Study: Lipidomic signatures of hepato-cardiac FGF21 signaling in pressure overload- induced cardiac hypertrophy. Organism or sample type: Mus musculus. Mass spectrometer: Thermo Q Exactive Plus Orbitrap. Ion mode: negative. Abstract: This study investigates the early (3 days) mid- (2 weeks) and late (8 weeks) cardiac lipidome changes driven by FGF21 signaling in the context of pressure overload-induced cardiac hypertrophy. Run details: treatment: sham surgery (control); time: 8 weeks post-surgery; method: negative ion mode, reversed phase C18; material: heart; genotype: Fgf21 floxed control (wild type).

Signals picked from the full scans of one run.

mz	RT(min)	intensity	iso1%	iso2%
164.894	4.10	3.7e5	-	-
302.865	4.10	1.0e5	-	-
176.858	4.10	8.2e4	-	-
244.829	4.10	6.2e4	-	-
910.583	4.12	2.1e5	56	-
881.520	4.13	3.2e5	53	-
332.856	4.15	2.3e5	-	-
869.535	4.15	1.4e5	46	-
178.858	4.15	1.4e5	-	-
855.504	4.15	7.9e4	-	-
793.504	4.18	1.1e5	-	-
817.504	4.19	2.0e5	44	-
856.515	4.19	1.2e5	-	-
986.523	4.19	6.4e4	55	-
230.988	4.19	6.4e4	-	-
161.893	4.20	3.7e5	-	-
1021.477	4.20	6.4e4	91	-
795.520	4.22	1.5e5	38	-
758.478	4.23	7.7e4	-	-
717.472	4.24	1.1e5	-	-
772.515	4.26	6.0e4	-	-
201.879	4.27	1.2e5	-	-
806.499	4.28	6.0e4	-	-
303.867	4.31	6.3e4	-	-
210.848	4.32	9.7e4	-	-
176.858	4.32	7.0e4	-	-
832.515	4.33	9.6e4	-	-
241.825	4.33	8.0e4	-	-
761.546	4.33	7.0e4	-	-
178.858	4.35	1.4e5	-	-
652.457	4.36	2.7e5	34	-
743.488	4.37	1.5e5	-	-
201.849	4.40	6.5e4	-	-
178.858	4.41	1.6e5	-	-
939.552	4.41	1.0e5	57	-
433.012	4.41	8.1e4	-	-
235.000	4.41	7.6e4	-	-
798.530	4.43	2.5e5	58	-
340.204	4.43	1.6e5	-	-
212.910	4.43	1.5e5	-	-
933.423	4.43	1.5e5	50	-
1071.492	4.43	1.5e5	47	-
938.593	4.43	1.0e5	-	-
200.997	4.43	1.0e5	-	-
932.425	4.43	9.7e4	-	-
323.014	4.43	9.3e4	-	-
214.993	4.43	9.2e4	-	-
387.027	4.43	8.6e4	-	-
215.845	4.43	8.1e4	-	-
305.023	4.43	8.0e4	-	-
437.024	4.43	7.6e4	-	-
697.051	4.43	7.4e4	-	-
1036.539	4.43	7.4e4	72	-
583.040	4.43	7.4e4	-	-
169.007	4.43	6.9e4	-	-
515.015	4.43	6.8e4	-	-
295.001	4.43	6.5e4	-	-
453.018	4.43	6.3e4	-	-
597.056	4.43	6.2e4	-	-
183.855	4.43	6.2e4	-	-
860.546	4.44	2.0e5	44	-
341.858	4.44	8.8e4	-	-
884.419	4.44	8.3e4	64	-
300.992	4.44	7.3e4	-	-
245.004	4.44	6.9e4	-	-
321.018	4.44	6.0e4	-	-
222.999	4.46	8.4e4	-	-
577.032	4.46	6.3e4	-	-
242.816	4.48	6.0e4	-	-
719.536	4.49	3.9e5	45	-
212.997	4.49	6.2e4	-	-
734.478	4.51	7.3e4	-	-
230.988	4.51	6.8e4	-	-
834.531	4.52	1.1e5	52	-
463.023	4.54	6.0e4	-	-
874.562	4.55	2.2e5	60	-
795.519	4.55	1.2e5	-	-
176.858	4.55	6.9e4	-	-
762.509	4.59	8.2e4	-	-
744.491	4.60	6.3e4	-	-
856.551	4.61	1.6e5	60	-
205.877	4.61	1.0e5	-	-
821.535	4.63	1.0e5	-	-
244.904	4.67	6.3e4	-	-
342.856	4.68	9.6e4	-	-
907.535	4.69	3.6e5	48	18
804.499	4.69	1.3e5	54	-
218.129	4.69	7.3e4	-	-
772.494	4.71	1.6e5	39	-
353.005	4.71	6.3e4	-	-
840.623	4.72	7.7e4	-	-
963.526	4.72	6.9e4	-	-
369.036	4.72	6.9e4	-	-
308.998	4.72	6.5e4	-	-
820.515	4.72	6.5e4	-	-
749.546	4.73	9.6e4	72	-
815.562	4.73	8.1e4	55	-
778.503	4.73	7.5e4	-	-
445.012	4.73	6.8e4	-	-
860.546	4.75	2.9e5	50	-
806.499	4.75	2.2e5	59	-
359.846	4.75	1.0e5	-	-
858.566	4.75	9.8e4	-	-
243.953	4.75	7.4e4	-	-
838.517	4.75	6.4e4	-	-
479.034	4.75	6.4e4	-	-
252.990	4.75	6.4e4	-	-
293.180	4.75	6.2e4	-	-
220.984	4.75	6.0e4	-	-
228.905	4.76	8.3e4	-	-
788.524	4.78	1.1e5	52	-
962.523	4.78	1.0e5	-	-
996.477	4.78	9.2e4	-	-
861.594	4.78	8.3e4	-	-
794.535	4.78	6.7e4	-	-
786.509	4.80	1.5e5	50	-
997.476	4.80	1.0e5	-	-
731.488	4.80	9.9e4	-	-
154.991	4.80	7.3e4	-	-
591.048	4.80	6.4e4	-	-
209.004	4.80	6.1e4	-	-
908.583	4.82	2.8e5	62	22
176.858	4.82	6.3e4	-	-
748.514	4.83	7.2e4	53	-
212.997	4.83	7.1e4	-	-
798.530	4.84	4.2e5	46	15
860.591	4.86	3.2e5	-	-
832.515	4.86	2.6e5	-	-
862.561	4.87	8.4e4	-	-
265.011	4.87	6.6e4	-	-
742.633	4.87	6.3e4	-	-
192.988	4.88	8.1e4	-	-
763.605	4.88	7.9e4	-	-
230.988	4.88	6.4e4	-	-
533.043	4.88	6.2e4	-	-
413.026	4.90	6.2e4	-	-
220.877	4.92	3.7e5	-	-
236.930	4.92	1.7e5	-	-
1025.493	4.92	1.0e5	-	-
675.047	4.92	9.2e4	-	-
235.108	4.92	7.7e4	-	-
258.008	4.92	7.1e4	-	-
503.015	4.92	6.3e4	-	-
627.047	4.92	6.1e4	-	-
413.006	4.92	6.0e4	-	-
828.519	4.93	4.0e5	39	-
736.494	4.93	3.8e5	38	-
203.940	4.93	3.1e5	-	-
1022.492	4.93	2.7e5	-	-
746.615	4.93	2.6e5	28	-
180.972	4.93	1.9e5	-	-
154.973	4.93	1.9e5	-	-
233.930	4.93	1.1e5	-	-
230.931	4.93	1.1e5	-	-
893.557	4.93	1.1e5	-	-
262.995	4.93	9.9e4	-	-
337.030	4.93	9.0e4	-	-
174.887	4.93	8.8e4	-	-
497.025	4.93	8.8e4	-	-
174.076	4.93	8.5e4	-	-
579.064	4.93	8.4e4	-	-
238.932	4.93	8.3e4	-	-
257.005	4.93	8.2e4	-	-
701.585	4.93	7.8e4	-	-
609.056	4.93	7.6e4	-	-
525.056	4.93	7.6e4	-	-
585.057	4.93	7.5e4	-	-
297.017	4.93	7.1e4	-	-
253.119	4.93	6.8e4	-	-
565.012	4.93	6.4e4	-	-
240.990	4.93	6.3e4	-	-
189.888	4.95	3.8e5	-	-
864.532	4.95	3.6e5	63	36
891.551	4.95	3.6e5	-	-
200.939	4.95	2.7e5	-	-
763.512	4.95	1.7e5	-	-
291.007	4.95	1.3e5	-	-
177.888	4.95	1.0e5	-	-
447.028	4.95	9.0e4	-	-
245.004	4.95	8.6e4	-	-
152.996	4.95	8.0e4	-	-
356.999	4.95	8.0e4	-	-
459.028	4.95	7.9e4	-	-
183.007	4.95	7.8e4	-	-
816.522	4.95	7.8e4	-	-
565.049	4.95	7.4e4	-	-
409.031	4.95	7.3e4	-	-
643.040	4.95	7.0e4	-	-
312.992	4.95	6.7e4	-	-
274.996	4.95	6.6e4	-	-
509.024	4.95	6.1e4	-	-
627.028	4.95	6.0e4	-	-
1023.491	4.96	3.7e5	69	-
814.519	4.96	2.5e5	-	-
725.642	4.96	2.4e5	68	-
942.549	4.96	1.9e5	-	-
176.886	4.96	1.5e5	-	-
601.031	4.96	9.4e4	-	-
232.929	4.96	8.8e4	-	-
197.002	4.96	8.5e4	-	-
599.035	4.96	8.5e4	-	-
235.930	4.96	8.4e4	-	-
411.009	4.96	7.6e4	-	-
395.015	4.96	6.8e4	-	-
236.995	4.96	6.7e4	-	-
661.032	4.96	6.5e4	-	-
367.020	4.96	6.4e4	-	-
192.928	4.96	6.4e4	-	-
573.037	4.96	6.4e4	-	-
411.046	4.96	6.3e4	-	-
547.058	4.96	6.2e4	-	-
611.034	4.96	6.0e4	-	-
206.942	4.98	3.2e5	-	-
243.077	4.98	1.4e5	-	-
259.001	4.98	1.1e5	-	-
229.009	4.98	9.5e4	-	-
539.034	4.98	7.5e4	-	-
315.008	4.98	6.9e4	-	-
297.244	4.98	6.8e4	-	-
513.019	4.98	6.6e4	-	-
589.031	4.98	6.6e4	-	-
671.035	4.98	6.3e4	-	-
892.555	4.99	2.2e5	-	-
186.998	4.99	1.1e5	-	-
415.021	4.99	1.1e5	-	-
483.009	4.99	9.8e4	-	-
212.997	4.99	8.7e4	-	-
169.007	4.99	7.8e4	-	-
207.004	4.99	7.4e4	-	-
909.422	5.00	1.3e5	45	-
172.889	5.00	9.6e4	-	-
417.017	5.00	8.4e4	-	-
401.006	5.00	8.3e4	-	-
561.037	5.00	8.2e4	-	-
511.040	5.00	8.1e4	-	-
469.030	5.00	7.5e4	-	-
477.018	5.00	7.2e4	-	-
182.986	5.00	6.9e4	-	-
575.053	5.00	6.8e4	-	-
298.996	5.00	6.3e4	-	-
351.009	5.02	1.0e5	-	-
405.017	5.02	1.0e5	-	-
369.036	5.02	7.5e4	-	-
164.996	5.02	6.7e4	-	-
633.037	5.02	6.3e4	-	-
261.016	5.02	6.1e4	-	-
527.035	5.02	6.1e4	-	-
523.040	5.02	6.1e4	-	-
806.536	5.03	1.2e5	68	-
289.012	5.03	8.9e4	-	-
235.145	5.03	8.1e4	-	-
423.008	5.03	7.3e4	-	-
577.032	5.03	7.3e4	-	-
551.033	5.03	6.9e4	-	-
231.931	5.03	6.4e4	-	-
284.997	5.03	6.2e4	-	-
332.998	5.04	6.2e4	-	-
455.014	5.05	6.9e4	-	-
567.028	5.05	6.4e4	-	-
635.054	5.05	6.0e4	-	-
909.551	5.06	1.2e5	45	-
233.004	5.06	9.9e4	-	-
742.633	5.06	8.1e4	-	-
797.535	5.06	6.7e4	-	-
251.140	5.06	6.3e4	-	-
176.071	5.06	6.1e4	-	-
719.488	5.09	1.2e5	-	-
228.905	5.09	8.2e4	-	-
156.065	5.09	7.3e4	-	-
653.045	5.09	6.2e4	-	-
242.823	5.12	1.6e5	-	-
243.906	5.12	9.9e4	-	-
198.903	5.12	7.8e4	-	-
815.562	5.12	6.5e4	-	-
818.514	5.12	6.2e4	-	-
453.018	5.12	6.1e4	-	-
240.825	5.13	2.5e5	-	-
245.895	5.13	2.0e5	-	-
201.858	5.13	1.8e5	-	-
221.129	5.13	1.5e5	-	-
334.855	5.13	1.4e5	-	-
788.524	5.13	1.4e5	72	-
258.901	5.13	1.4e5	-	-
212.910	5.13	1.1e5	-	-
182.918	5.13	6.9e4	-	-
194.988	5.13	6.3e4	-	-
199.850	5.15	3.0e5	-	-
244.897	5.15	1.7e5	-	-
342.856	5.15	1.4e5	-	-
335.856	5.15	1.3e5	-	-
216.853	5.15	1.1e5	-	-
183.916	5.15	8.2e4	-	-
765.577	5.16	1.5e5	50	-
864.577	5.16	8.0e4	-	-
853.536	5.16	7.2e4	-	-
359.846	5.16	7.2e4	-	-
878.593	5.17	1.2e5	53	-
840.622	5.17	1.0e5	-	-
985.475	5.17	9.6e4	-	-
776.523	5.17	8.3e4	-	-
808.515	5.17	6.4e4	-	-
198.864	5.18	1.3e5	-	-
895.535	5.18	1.1e5	41	-
178.858	5.18	9.0e4	-	-
230.988	5.18	6.4e4	-	-
246.824	5.20	4.1e5	-	-
924.577	5.20	2.1e5	75	-
832.551	5.20	1.7e5	55	-
248.826	5.20	1.6e5	-	-
338.858	5.20	1.0e5	-	-
950.592	5.20	9.1e4	90	-
332.856	5.20	8.1e4	-	-
224.995	5.20	6.0e4	-	-
244.823	5.21	2.9e5	-	-
336.856	5.21	2.3e5	-	-
245.824	5.21	1.7e5	-	-
333.857	5.21	1.7e5	-	-
330.857	5.21	1.3e5	-	-
210.847	5.21	7.3e4	-	-
176.858	5.21	6.8e4	-	-
537.018	5.21	6.6e4	-	-
609.038	5.21	6.2e4	-	-
802.552	5.23	2.9e5	21	-
243.824	5.23	2.7e5	-	-
777.472	5.23	1.3e5	39	-
207.878	5.23	9.6e4	-	-
150.888	5.23	8.4e4	-	-
201.879	5.23	7.3e4	-	-
174.860	5.25	3.5e5	-	-
212.849	5.25	3.3e5	-	-
209.849	5.25	2.2e5	-	-
808.551	5.25	1.8e5	37	-
920.440	5.25	1.6e5	78	-
764.524	5.25	1.5e5	65	-
790.503	5.25	1.2e5	50	-
208.848	5.25	1.2e5	-	-
250.995	5.25	1.1e5	-	-
214.851	5.25	1.1e5	-	-
937.442	5.25	1.0e5	-	-
204.878	5.25	8.3e4	-	-
184.858	5.25	7.4e4	-	-
559.041	5.25	7.3e4	-	-
545.042	5.25	7.3e4	-	-
180.991	5.25	7.1e4	-	-
299.016	5.25	6.8e4	-	-
573.020	5.25	6.7e4	-	-
583.040	5.25	6.4e4	-	-
301.012	5.25	6.2e4	-	-
563.016	5.25	6.1e4	-	-
665.044	5.25	6.1e4	-	-
178.858	5.27	3.8e5	-	-
902.429	5.27	3.4e5	49	-
934.440	5.27	2.5e5	-	-
746.615	5.27	2.4e5	-	-
182.860	5.27	2.3e5	-	-
884.440	5.27	2.2e5	73	-
210.848	5.27	2.1e5	-	-
206.850	5.27	1.7e5	-	-
180.855	5.27	1.1e5	-	-
161.912	5.27	8.9e4	-	-
397.031	5.27	8.2e4	-	-
211.847	5.27	7.8e4	-	-
267.010	5.27	7.8e4	-	-
731.622	5.27	6.8e4	-	-
181.856	5.27	6.4e4	-	-
581.044	5.27	6.1e4	-	-
182.855	5.28	2.1e5	-	-
854.495	5.28	1.7e5	68	-
247.000	5.28	1.4e5	-	-
214.846	5.28	9.0e4	-	-
449.007	5.28	8.5e4	-	-
854.573	5.28	8.3e4	-	-
589.032	5.28	8.2e4	-	-
300.992	5.28	8.0e4	-	-
903.586	5.28	7.0e4	-	-
285.000	5.28	6.6e4	-	-
177.859	5.30	3.2e5	-	-
179.859	5.30	2.0e5	-	-
176.858	5.30	1.5e5	-	-
545.025	5.30	7.2e4	-	-
629.025	5.30	6.8e4	-	-
641.045	5.30	6.0e4	-	-
964.539	5.31	1.2e5	58	-
188.997	5.31	1.1e5	-	-
465.018	5.31	1.1e5	-	-
349.013	5.31	9.6e4	-	-
361.012	5.31	9.2e4	-	-
205.877	5.31	8.5e4	-	-
419.033	5.31	7.7e4	-	-
421.012	5.31	7.1e4	-	-
627.029	5.31	7.0e4	-	-
429.037	5.31	7.0e4	-	-
573.057	5.31	6.7e4	-	-
591.048	5.31	6.0e4	-	-
795.519	5.32	1.7e5	-	-
884.538	5.32	1.6e5	37	-
867.551	5.32	1.5e5	38	-
495.029	5.32	1.0e5	-	-
159.978	5.32	8.9e4	-	-
273.017	5.32	8.8e4	-	-
